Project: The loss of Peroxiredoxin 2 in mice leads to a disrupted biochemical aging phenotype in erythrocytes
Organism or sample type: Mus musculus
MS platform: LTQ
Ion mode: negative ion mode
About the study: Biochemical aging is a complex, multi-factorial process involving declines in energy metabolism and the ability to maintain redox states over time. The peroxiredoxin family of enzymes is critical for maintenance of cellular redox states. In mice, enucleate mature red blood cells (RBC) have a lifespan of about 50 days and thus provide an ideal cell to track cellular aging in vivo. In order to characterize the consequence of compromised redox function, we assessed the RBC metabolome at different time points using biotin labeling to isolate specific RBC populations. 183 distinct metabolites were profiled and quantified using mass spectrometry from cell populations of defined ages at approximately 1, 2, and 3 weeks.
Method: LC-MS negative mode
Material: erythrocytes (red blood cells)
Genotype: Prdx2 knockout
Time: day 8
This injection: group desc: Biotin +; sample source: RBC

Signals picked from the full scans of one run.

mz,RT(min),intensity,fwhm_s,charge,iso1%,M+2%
617.4,6.32,1.4e3,4,-,-,-
522.8,6.32,1.3e3,5,-,-,-
560.9,6.32,1.2e3,4,-,-,-
792.1,6.32,1.0e3,3,-,-,-
401.0,6.33,4.1e3,4,1,23,-
376.7,6.33,3.0e3,3,-,-,-
370.8,6.33,2.7e3,4,-,-,-
385.5,6.33,2.4e3,3,-,-,-
606.0,6.33,2.1e3,2,-,-,-
448.9,6.33,1.9e3,6,-,-,-
474.9,6.33,1.6e3,5,-,-,-
395.9,6.33,1.6e3,5,-,-,-
438.5,6.33,1.5e3,3,-,-,-
287.9,6.33,1.4e3,5,-,-,-
616.9,6.33,1.3e3,5,-,-,-
543.0,6.33,1.2e3,4,-,-,-
546.6,6.33,1.2e3,8,-,-,-
457.9,6.33,1.1e3,3,-,-,-
242.4,6.34,5.3e3,6,-,-,-
356.7,6.34,4.5e3,7,-,-,-
378.6,6.34,3.1e3,6,-,-,-
462.8,6.34,3.0e3,5,-,-,-
524.5,6.34,2.8e3,6,-,-,-
345.7,6.34,1.9e3,2,-,-,-
436.3,6.34,1.8e3,4,-,-,-
288.5,6.34,1.5e3,14,-,-,-
262.3,6.34,1.5e3,7,-,-,-
670.8,6.34,1.4e3,4,-,-,-
493.8,6.34,1.4e3,7,-,-,-
490.7,6.34,1.4e3,3,-,-,-
344.6,6.34,1.3e3,8,-,-,-
509.2,6.34,1.3e3,2,-,-,-
447.9,6.34,1.2e3,4,-,-,-
619.0,6.34,9.3e2,4,-,-,-
119.1,6.35,1.2e4,48,-,-,-
334.6,6.35,9.1e3,6,1,25,-
136.2,6.35,8.1e3,11,-,-,-
250.4,6.35,7.3e3,6,-,-,-
300.2,6.35,5.4e3,5,-,-,-
407.7,6.35,5.0e3,4,1,29,-
188.2,6.35,4.4e3,10,-,-,-
251.6,6.35,4.1e3,14,-,-,-
267.2,6.35,3.4e3,6,-,-,-
272.2,6.35,3.1e3,7,-,-,-
238.2,6.35,2.9e3,8,-,-,-
502.0,6.35,2.4e3,4,-,-,-
471.5,6.35,2.3e3,4,-,-,-
467.1,6.35,2.2e3,2,-,-,-
346.8,6.35,1.9e3,3,-,-,-
434.0,6.35,1.9e3,3,-,-,-
360.9,6.35,1.4e3,3,-,-,-
502.7,6.35,1.4e3,2,-,-,-
449.8,6.35,1.3e3,4,-,-,-
669.3,6.35,1.3e3,4,-,-,-
595.5,6.35,1.2e3,2,-,-,-
510.7,6.35,9.7e2,3,-,-,-
102.2,6.35,8.7e3,52,-,-,-
245.0,6.35,6.3e3,5,-,-,-
387.3,6.35,2.4e3,7,-,-,-
524.0,6.35,2.4e3,5,-,-,-
437.6,6.35,1.7e3,6,-,-,-
422.0,6.35,1.4e3,5,-,-,-
393.5,6.35,1.3e3,3,-,-,-
492.0,6.35,1.2e3,5,-,-,-
452.7,6.35,1.1e3,5,-,-,-
541.6,6.35,1.1e3,2,-,-,-
538.9,6.35,1.1e3,2,-,-,-
495.0,6.35,1.0e3,2,-,-,-
412.5,6.35,1.0e3,3,-,-,-
552.5,6.35,9.8e2,5,-,-,-
273.6,6.36,4.7e3,2,-,-,-
426.7,6.36,3.6e3,3,-,-,-
468.6,6.36,2.3e3,6,-,-,-
354.6,6.36,2.2e3,3,-,-,-
389.6,6.36,1.8e3,3,-,-,-
479.0,6.36,1.6e3,4,-,-,-
431.2,6.36,1.6e3,3,-,-,-
352.1,6.36,1.4e3,3,-,-,-
620.9,6.36,1.3e3,3,-,-,-
294.2,6.36,1.2e3,3,-,-,-
434.6,6.36,1.2e3,8,-,-,-
572.3,6.36,1.0e3,4,-,-,-
274.7,6.37,1.1e4,1,1,12,-
233.1,6.37,6.2e3,4,-,-,-
206.2,6.37,4.1e3,35,-,-,-
118.2,6.37,3.8e3,12,-,-,-
456.9,6.37,3.5e3,3,-,-,-
194.1,6.37,3.4e3,5,-,-,-
397.2,6.37,2.7e3,3,-,-,-
268.1,6.37,1.8e3,6,-,-,-
575.4,6.37,1.8e3,2,-,-,-
420.6,6.37,1.4e3,4,-,-,-
435.7,6.37,1.4e3,3,-,-,-
481.4,6.37,1.3e3,2,-,-,-
532.5,6.37,1.3e3,3,-,-,-
353.2,6.37,1.2e3,4,-,-,-
531.1,6.37,1.2e3,5,-,-,-
512.6,6.37,1.2e3,2,-,-,-
773.8,6.37,1.0e3,2,-,-,-
545.6,6.37,9.8e2,3,-,-,-
